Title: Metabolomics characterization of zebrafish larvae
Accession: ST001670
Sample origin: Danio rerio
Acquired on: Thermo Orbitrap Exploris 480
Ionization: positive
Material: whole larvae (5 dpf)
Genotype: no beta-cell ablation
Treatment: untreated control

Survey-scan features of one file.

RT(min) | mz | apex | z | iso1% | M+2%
5.64 | 533.185 | 5.9e5 | - | - | -
5.64 | 278.106 | 3.0e5 | - | - | -
5.64 | 459.148 | 2.7e5 | - | - | -
5.64 | 218.067 | 2.0e5 | - | - | -
5.64 | 879.574 | 1.6e5 | - | - | -
5.64 | 195.075 | 1.3e5 | - | - | -
5.64 | 258.060 | 1.2e5 | - | - | -
5.64 | 237.123 | 1.2e5 | - | - | -
5.64 | 523.372 | 1.2e5 | 2 | 73 | -
5.64 | 256.104 | 1.0e5 | - | - | -
5.64 | 896.630 | 1.0e5 | 1 | 59 | -
5.64 | 351.152 | 9.7e4 | - | - | -
5.64 | 859.603 | 8.4e4 | - | - | -
5.66 | 476.183 | 5.9e5 | - | - | -
5.66 | 92.622 | 7.9e4 | - | - | -
5.66 | 716.562 | 7.3e4 | - | - | -
5.68 | 99.055 | 4.5e5 | - | - | -
5.68 | 83.060 | 3.7e5 | - | - | -
5.68 | 101.071 | 3.7e5 | - | - | -
5.68 | 74.060 | 1.2e5 | - | - | -
5.69 | 874.596 | 1.6e5 | - | - | -
5.69 | 479.346 | 1.6e5 | - | - | -
5.69 | 92.510 | 1.5e5 | - | - | -
5.69 | 79.029 | 1.2e5 | - | - | -
5.71 | 240.080 | 7.2e5 | - | - | -
5.71 | 739.511 | 4.1e5 | 1 | 36 | -
5.71 | 778.573 | 3.9e5 | - | - | -
5.71 | 296.146 | 3.4e5 | - | - | -
5.71 | 165.054 | 3.2e5 | - | - | -
5.71 | 89.618 | 3.0e5 | - | - | -
5.71 | 838.605 | 2.3e5 | 1 | 59 | -
5.71 | 796.581 | 1.8e5 | 1 | 37 | -
5.71 | 184.073 | 1.7e5 | - | - | -
5.71 | 692.523 | 1.3e5 | - | - | -
5.71 | 618.458 | 1.2e5 | - | - | -
5.71 | 762.600 | 1.0e5 | - | - | -
5.71 | 690.514 | 1.0e5 | - | - | -
5.71 | 78.287 | 1.0e5 | - | - | -
5.71 | 86.953 | 1.0e5 | - | - | -
5.71 | 776.521 | 1.0e5 | - | - | -
5.71 | 836.606 | 1.0e5 | - | - | -
5.71 | 772.528 | 7.2e4 | - | - | -
5.72 | 816.590 | 1.1e5 | - | - | -
5.72 | 178.072 | 8.7e4 | - | - | -
5.72 | 632.474 | 7.5e4 | - | - | -
5.74 | 164.065 | 1.0e5 | - | - | -
5.74 | 777.524 | 7.4e4 | - | - | -
5.74 | 751.541 | 7.3e4 | - | - | -
5.74 | 741.525 | 7.3e4 | - | - | -
5.76 | 295.166 | 2.0e5 | - | - | -
5.76 | 194.104 | 9.0e4 | - | - | -
5.76 | 277.104 | 8.6e4 | - | - | -
5.78 | 174.059 | 2.1e5 | - | - | -
5.78 | 159.113 | 1.7e5 | - | - | -
5.78 | 327.106 | 1.7e5 | - | - | -
5.78 | 78.176 | 1.6e5 | - | - | -
5.78 | 167.076 | 9.1e4 | - | - | -
5.83 | 86.953 | 1.1e5 | - | - | -
5.83 | 875.600 | 9.2e4 | - | - | -
5.84 | 121.076 | 1.1e5 | - | - | -
5.89 | 82.053 | 5.9e5 | - | - | -
5.89 | 92.510 | 1.3e5 | - | - | -
5.89 | 84.062 | 7.9e4 | - | - | -
5.90 | 89.843 | 1.6e5 | - | - | -
5.91 | 784.579 | 7.8e5 | - | - | -
5.91 | 719.541 | 1.8e5 | - | - | -
5.91 | 86.953 | 1.1e5 | - | - | -
5.91 | 189.070 | 1.1e5 | - | - | -
5.92 | 278.088 | 4.0e5 | - | - | -
5.92 | 835.597 | 2.4e5 | - | - | -
5.92 | 779.577 | 1.8e5 | - | - | -
5.92 | 92.510 | 1.6e5 | - | - | -
5.92 | 78.176 | 1.3e5 | - | - | -
5.92 | 662.484 | 1.2e5 | - | - | -
5.92 | 479.847 | 7.4e4 | - | - | -
5.93 | 530.379 | 7.5e4 | - | - | -
5.95 | 82.400 | 9.3e4 | - | - | -
5.97 | 761.585 | 1.1e5 | - | - | -
5.97 | 787.669 | 8.8e4 | - | - | -
5.97 | 720.523 | 8.0e4 | - | - | -
5.98 | 127.087 | 1.8e5 | - | - | -
5.99 | 104.107 | 1.0e5 | - | - | -
6.00 | 171.113 | 2.2e5 | - | - | -
6.00 | 746.567 | 1.7e5 | - | - | -
6.00 | 806.697 | 1.2e5 | - | - | -
6.00 | 103.087 | 1.1e5 | - | - | -
6.00 | 82.400 | 9.8e4 | - | - | -
6.00 | 110.071 | 8.5e4 | - | - | -
6.01 | 124.087 | 7.5e5 | - | - | -
6.01 | 822.599 | 6.3e5 | 1 | 52 | -
6.01 | 733.558 | 6.1e5 | - | - | -
6.01 | 792.589 | 5.2e5 | - | - | -
6.01 | 717.591 | 4.9e5 | 1 | 55 | 17
6.01 | 238.058 | 4.4e5 | - | - | -
6.01 | 718.539 | 3.9e5 | - | - | -
6.01 | 810.585 | 3.3e5 | - | - | -
6.01 | 806.669 | 3.2e5 | 1 | 46 | -
6.01 | 101.071 | 2.9e5 | - | - | -
6.01 | 806.648 | 2.5e5 | - | - | -
6.01 | 89.843 | 2.0e5 | - | - | -
